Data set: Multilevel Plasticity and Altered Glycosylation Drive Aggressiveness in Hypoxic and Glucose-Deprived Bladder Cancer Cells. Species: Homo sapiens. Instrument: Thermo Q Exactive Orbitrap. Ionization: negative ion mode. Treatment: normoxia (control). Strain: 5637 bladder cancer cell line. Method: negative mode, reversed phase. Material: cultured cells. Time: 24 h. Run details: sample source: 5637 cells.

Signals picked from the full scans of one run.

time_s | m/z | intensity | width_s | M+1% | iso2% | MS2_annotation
768 | 256.8389 | 2.9e6 | 37 | - | - |
768 | 112.9364 | 1.0e6 | 58 | - | - |
768 | 491.7200 | 8.1e5 | 43 | - | - |
768 | 176.8810 | 7.3e5 | 37 | - | - |
769 | 169.9042 | 9.6e5 | 87 | - | - |
769 | 258.8347 | 6.5e5 | 35 | - | - |
772 | 288.8112 | 7.1e5 | 37 | - | - |
773 | 79.9562 | 9.1e6 | 24 | - | - |
773 | 175.8732 | 8.2e6 | 25 | - | - |
773 | 135.9444 | 7.3e6 | 17 | 3 | 38 |
773 | 144.9911 | 6.4e6 | 17 | - | - |
773 | 145.8966 | 3.0e6 | 46 | - | - |
773 | 95.9157 | 1.6e6 | 42 | - | - |
773 | 177.8690 | 1.4e6 | 46 | - | - |
776 | 134.8939 | 6.3e6 | 17 | - | - |
781 | 473.2840 | 8.3e5 | 21 | 30 | - |
782 | 143.9008 | 2.1e7 | 47 | - | - |
782 | 224.8664 | 1.2e7 | 42 | - | - |
782 | 226.8622 | 2.3e6 | 37 | - | - |
782 | 144.9087 | 2.0e6 | 42 | - | - |
786 | 144.9911 | 7.0e6 | 10 | - | - |
786 | 158.9113 | 1.8e6 | 47 | - | - |
789 | 597.4870 | 6.6e5 | 13 | 36 | 9 |
793 | 111.9285 | 1.9e6 | 47 | - | - |
793 | 192.8939 | 1.6e6 | 45 | - | - |
797 | 146.0101 | 9.4e6 | 12 | - | - |
797 | 144.9911 | 7.3e6 | 10 | - | - |
797 | 141.9231 | 4.7e6 | 17 | - | - |
797 | 118.0039 | 1.7e6 | 22 | - | - |
802 | 146.9652 | 6.8e6 | 51 | - | - |
803 | 146.0101 | 9.1e6 | 5 | - | - |
806 | 144.9912 | 8.0e6 | 16 | - | - |
806 | 158.9113 | 1.8e6 | 12 | - | - |
813 | 135.9444 | 3.8e6 | 7 | - | - |
813 | 118.0039 | 1.7e6 | 119 | - | - |
814 | 141.9231 | 4.5e6 | 15 | - | - |
817 | 146.9652 | 7.1e6 | 15 | - | - |
817 | 134.8939 | 5.4e6 | 15 | - | - |
817 | 146.9077 | 1.2e6 | 110 | - | - |
822 | 146.9077 | 1.3e6 | 11 | - | - |
823 | 125.9280 | 2.7e6 | 7 | - | - |
825 | 135.9443 | 4.8e6 | 16 | - | - |
825 | 141.9231 | 4.3e6 | 12 | - | - |
825 | 143.9009 | 3.1e6 | 37 | - | - |
826 | 146.9652 | 7.6e6 | 23 | - | - |
826 | 123.0304 | 1.0e6 | 232 | - | - |
829 | 158.9112 | 1.8e6 | 24 | - | - |
833 | 146.0101 | 9.0e6 | 7 | - | - |
833 | 141.9231 | 4.4e6 | 7 | - | - |
833 | 146.9077 | 1.3e6 | 27 | - | - |
834 | 125.9280 | 2.7e6 | 16 | - | - |
835 | 144.9911 | 7.7e6 | 7 | - | - |
835 | 135.9444 | 4.4e6 | 7 | - | - |
838 | 160.9109 | 1.8e6 | 135 | - | - |
846 | 146.9652 | 7.1e6 | 20 | - | - |
846 | 134.8939 | 5.7e6 | 29 | - | - |
846 | 158.9112 | 2.0e6 | 7 | - | - |
851 | 146.0101 | 9.1e6 | 5 | - | - |
851 | 135.9444 | 5.3e6 | 17 | - | - |
851 | 158.9113 | 2.0e6 | 15 | - | - |
858 | 146.0101 | 8.7e6 | 8 | - | - |
858 | 141.9231 | 4.4e6 | 24 | - | - |
863 | 146.9652 | 6.4e6 | 5 | - | - |
863 | 144.9912 | 6.0e6 | 5 | - | - |
863 | 141.9231 | 4.2e6 | 5 | - | - |
863 | 83.0240 | 6.6e5 | 231 | - | - |
871 | 135.9444 | 4.8e6 | 24 | - | - |
871 | 857.5221 | 1.9e6 | 55 | 51 | - |
871 | 885.5524 | 1.1e6 | 128 | 49 | - |
873 | 134.8939 | 5.3e6 | 24 | - | - |
875 | 146.9653 | 6.3e6 | 17 | - | - |
878 | 158.9113 | 2.1e6 | 21 | - | - |
882 | 158.9749 | 2.3e6 | 13 | - | - |
883 | 139.0063 | 1.6e6 | 11 | - | - |
889 | 146.9077 | 1.3e6 | 15 | - | - |
894 | 134.8939 | 5.1e6 | 5 | - | - |
902 | 134.8939 | 5.0e6 | 9 | - | - |
905 | 144.9912 | 4.3e6 | 20 | - | - |
905 | 465.3058 | 1.5e6 | 33 | 28 | 3 |
911 | 146.0102 | 8.2e6 | 27 | - | - |
914 | 135.9444 | 3.4e6 | 24 | - | - |
914 | 158.9749 | 2.6e6 | 12 | - | - |
914 | 158.9113 | 2.1e6 | 20 | - | - |
914 | 160.9109 | 2.0e6 | 88 | - | - |
915 | 116.9276 | 9.3e6 | 185 | - | - |
915 | 141.9231 | 4.2e6 | 32 | - | - |
915 | 125.9281 | 2.7e6 | 55 | - | - |
917 | 883.5379 | 2.1e6 | 68 | 52 | - | PI 38:5, C47H81O13P [M-H]-
917 | 139.0063 | 1.7e6 | 39 | - | - |
917 | 117.9278 | 1.1e6 | 225 | 7 | - |
917 | 124.9906 | 7.7e5 | 174 | - | - |
918 | 154.0365 | 8.9e5 | 141 | 5 | - |
919 | 134.8939 | 9.4e6 | 21 | - | - |
919 | 136.8910 | 3.1e6 | 21 | - | - |
921 | 146.9653 | 1.2e7 | 24 | - | - |
927 | 144.9912 | 3.9e6 | 8 | - | - |
930 | 112.9847 | 6.8e7 | 5 | 2 | 4 |
930 | 248.9611 | 2.3e7 | 4 | - | - |
930 | 146.9078 | 1.8e7 | 4 | - | - |
930 | 148.9060 | 7.7e6 | 4 | - | - |
930 | 114.9354 | 6.6e6 | 4 | - | - |
930 | 129.9750 | 4.9e6 | 5 | - | - |
930 | 116.9336 | 3.3e6 | 4 | - | - |
930 | 102.9558 | 9.7e5 | 6 | - | - |
931 | 174.9558 | 1.3e8 | 6 | 3 | 1 |
931 | 158.9781 | 3.0e7 | 5 | 2 | 14 |
931 | 242.9441 | 3.0e7 | 5 | 4 | 2 |
931 | 288.9375 | 1.2e7 | 5 | 13 | 12 |
931 | 440.8903 | 1.0e7 | 5 | 9 | - |
931 | 123.9013 | 9.3e6 | 5 | - | - |
931 | 146.9605 | 8.5e6 | 7 | 2 | - |
931 | 508.8777 | 6.7e6 | 3 | 9 | - |
931 | 155.8736 | 5.5e6 | 5 | - | - |
931 | 178.8801 | 4.3e6 | 5 | - | - |
931 | 356.9252 | 4.3e6 | 3 | 14 | 12 |
931 | 125.8993 | 4.2e6 | 5 | - | - |
931 | 159.9788 | 3.7e6 | 6 | 14 | - |
931 | 424.9130 | 3.4e6 | 3 | 18 | - |
931 | 325.9075 | 3.2e6 | 5 | - | - |
931 | 157.8716 | 3.1e6 | 5 | - | - |
931 | 492.9006 | 2.6e6 | 3 | - | - |
931 | 178.9488 | 2.5e6 | 5 | - | - |
931 | 272.9599 | 2.5e6 | 3 | - | - |
931 | 109.0511 | 2.2e6 | 9 | - | - |
931 | 130.9829 | 2.1e6 | 5 | 10 | 15 |
931 | 638.8362 | 2.0e6 | 3 | - | - |
931 | 180.8786 | 2.0e6 | 5 | - | - |
931 | 554.8711 | 1.7e6 | 3 | - | - |
931 | 523.8534 | 1.4e6 | 3 | - | - |
931 | 127.8965 | 1.3e6 | 5 | - | - |
931 | 227.9669 | 1.2e6 | 3 | - | - |
931 | 622.8590 | 1.1e6 | 3 | - | - |
931 | 706.8242 | 1.1e6 | 3 | - | - |
931 | 342.7654 | 1.0e6 | 3 | - | - |
931 | 592.8389 | 9.7e5 | 6 | - | - |
931 | 136.0622 | 8.4e5 | 9 | - | - |
931 | 175.9512 | 7.9e5 | 5 | - | - |
931 | 310.7934 | 7.9e5 | 5 | - | - |
931 | 159.8690 | 7.8e5 | 5 | - | - |
931 | 118.9654 | 7.7e5 | 6 | - | - |
931 | 591.8412 | 7.1e5 | 3 | - | - |
931 | 439.8885 | 6.6e5 | 5 | - | - |
932 | 304.9152 | 2.3e7 | 5 | 5 | - |
932 | 189.9315 | 1.6e7 | 6 | 3 | 2 |
932 | 319.8905 | 1.2e7 | 5 | - | - |
932 | 145.9411 | 1.1e7 | 6 | 3 | 4 |
932 | 372.9027 | 9.5e6 | 5 | 7 | - |
932 | 257.9198 | 5.2e6 | 6 | 4 | 3 |
932 | 387.8784 | 3.7e6 | 5 | - | - |
932 | 303.9130 | 3.3e6 | 5 | - | - |
932 | 570.8485 | 3.2e6 | 5 | - | - |
932 | 335.8630 | 3.0e6 | 6 | - | - |
932 | 96.9591 | 2.9e6 | 7 | - | - |
932 | 502.8609 | 2.9e6 | 5 | - | - |
932 | 276.9146 | 2.6e6 | 10 | 24 | 13 |
932 | 334.8661 | 2.5e6 | 5 | - | - |
932 | 456.8630 | 2.5e6 | 7 | 12 | - |
932 | 143.1071 | 2.4e6 | 16 | 8 | - |
932 | 455.8660 | 2.2e6 | 5 | - | - |
932 | 434.8734 | 2.2e6 | 5 | - | - |
932 | 517.8366 | 1.9e6 | 5 | - | - |
932 | 101.9509 | 1.9e6 | 6 | - | - |
932 | 121.9123 | 1.9e6 | 5 | - | - |
932 | 518.8334 | 1.6e6 | 6 | - | - |
932 | 586.8215 | 1.6e6 | 6 | 13 | - |
932 | 486.8835 | 1.5e6 | 5 | - | - |
932 | 450.8458 | 1.5e6 | 6 | - | - |
932 | 449.8491 | 1.5e6 | 4 | - | - |
932 | 524.8505 | 1.4e6 | 7 | - | - |
932 | 171.1388 | 1.4e6 | 29 | 10 | - |
932 | 585.8243 | 1.3e6 | 5 | - | - |
932 | 306.8702 | 1.2e6 | 9 | - | - |
932 | 102.9224 | 1.1e6 | 6 | - | - |
932 | 89.9400 | 1.1e6 | 5 | - | - |
932 | 275.9178 | 1.0e6 | 5 | - | - |
932 | 308.9079 | 1.0e6 | 5 | - | - |
932 | 533.8093 | 9.8e5 | 6 | - | - |
932 | 471.8383 | 9.6e5 | 6 | - | - |
932 | 219.1757 | 9.1e5 | 9 | - | - |
932 | 490.8388 | 8.5e5 | 6 | - | - |
932 | 360.8801 | 7.7e5 | 7 | - | - |
932 | 654.8096 | 7.7e5 | 6 | - | - |
932 | 206.9506 | 7.5e5 | 6 | - | - |
932 | 653.8124 | 7.0e5 | 5 | - | - |
932 | 203.9059 | 6.6e5 | 5 | - | - |
933 | 190.9283 | 2.5e7 | 11 | 3 | 2 |
933 | 320.8873 | 1.2e7 | 9 | 5 | 4 |
933 | 307.8680 | 4.5e6 | 9 | - | - |
933 | 388.8751 | 4.1e6 | 9 | 8 | 7 |
933 | 98.9058 | 2.3e6 | 7 | - | - |
933 | 144.9427 | 1.1e6 | 12 | - | - |
933 | 154.9324 | 1.0e6 | 5 | - | - |
933 | 100.9041 | 1.0e6 | 7 | - | - |
933 | 336.8596 | 8.8e5 | 12 | - | - |
933 | 182.0681 | 8.8e5 | 9 | - | - |
933 | 465.8211 | 7.9e5 | 7 | - | - |
933 | 198.9227 | 7.5e5 | 5 | - | - |
935 | 146.9380 | 1.7e7 | 9 | 2 | - |
935 | 258.9167 | 4.3e6 | 10 | 4 | - |
935 | 102.9478 | 3.4e6 | 12 | - | - |
